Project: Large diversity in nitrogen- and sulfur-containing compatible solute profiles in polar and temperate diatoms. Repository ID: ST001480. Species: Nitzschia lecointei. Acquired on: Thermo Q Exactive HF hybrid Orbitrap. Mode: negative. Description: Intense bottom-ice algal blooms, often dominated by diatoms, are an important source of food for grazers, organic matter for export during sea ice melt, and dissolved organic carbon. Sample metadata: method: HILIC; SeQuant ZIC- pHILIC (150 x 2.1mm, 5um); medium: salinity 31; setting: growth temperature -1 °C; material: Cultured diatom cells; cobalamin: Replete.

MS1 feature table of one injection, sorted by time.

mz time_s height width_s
191.019 710 4.5e5 48
313.053 710 1.9e5 8
383.084 710 1.3e5 5
342.000 710 1.1e5 7
93.033 711 3.4e5 44
662.104 711 2.0e5 14
149.008 711 1.4e5 7
61.017 712 3.4e5 38
242.080 712 2.0e5 13
111.008 712 8.6e4 6
60.967 712 2.2e5 19
540.055 712 1.4e5 9
87.044 712 1.4e5 28
105.935 712 1.3e5 22
301.066 713 5.2e5 10
171.011 713 2.5e5 14
485.184 713 1.5e5 8
199.170 713 9.8e4 18
213.074 714 2.6e5 5
171.067 715 6.0e5 4
131.036 715 5.2e5 4
130.040 715 5.2e5 5
157.051 715 5.1e5 5
90.009 715 3.8e5 11
113.023 715 1.7e5 40
60.869 716 5.8e5 8
61.115 716 5.5e5 10
474.147 716 3.8e5 11
60.979 716 1.9e5 19
407.097 716 1.7e5 8
96.984 717 1.1e5 13
115.003 718 4.7e5 17
369.069 718 2.7e5 9
116.934 718 1.8e5 51
352.997 718 1.8e5 10
64.000 719 1.5e5 11
88.003 719 1.4e5 16
309.032 720 1.7e5 12
205.072 720 1.7e5 7
114.019 721 3.3e5 16
60.957 721 2.1e5 8
72.008 721 1.6e5 13
442.070 721 1.4e5 6
154.011 722 6.7e5 27
305.996 722 2.0e5 23
61.010 722 1.5e5 22
133.026 722 9.4e4 6
89.043 722 1.5e5 8
136.051 723 6.5e5 4
82.029 723 6.4e5 8
148.051 723 6.0e5 7
82.040 723 5.8e5 6
66.009 723 5.6e5 6
122.035 723 5.6e5 5
131.035 723 4.5e5 5
150.066 723 4.4e5 5
123.055 723 4.2e5 7
157.051 723 3.8e5 7
186.078 723 3.6e5 7
124.051 723 3.5e5 8
61.027 723 3.3e5 16
108.019 723 3.2e5 7
138.066 723 2.7e5 9
125.035 723 2.0e5 12
173.083 723 1.8e5 7
190.073 723 1.7e5 5
146.072 723 1.6e5 19
149.046 723 1.5e5 11
187.062 723 1.4e5 7
165.078 723 9.7e4 8
107.024 724 3.4e5 5
177.078 724 2.4e5 6
198.078 724 2.4e5 7
169.992 724 1.9e5 11
173.046 724 1.9e5 6
344.999 725 1.5e5 9
60.966 726 2.7e5 7
323.017 726 2.5e5 10
120.037 726 1.5e5 9
61.115 727 6.0e5 72
60.869 727 5.7e5 12
73.028 727 3.4e5 16
187.987 727 2.3e5 35
189.979 727 1.9e5 14
170.009 727 1.8e5 9
195.030 727 1.4e5 12
60.957 729 3.2e5 14
114.935 729 2.3e5 72
173.011 729 1.3e5 8
61.027 730 2.7e5 8
84.008 730 1.4e5 61
141.001 730 1.1e5 9
112.985 731 9.9e4 6
256.068 733 2.0e5 12
131.082 733 1.5e5 9
113.023 733 1.1e5 31
249.029 733 1.1e5 12
138.019 733 9.5e4 11
171.006 734 1.9e5 16
215.053 734 1.9e5 12
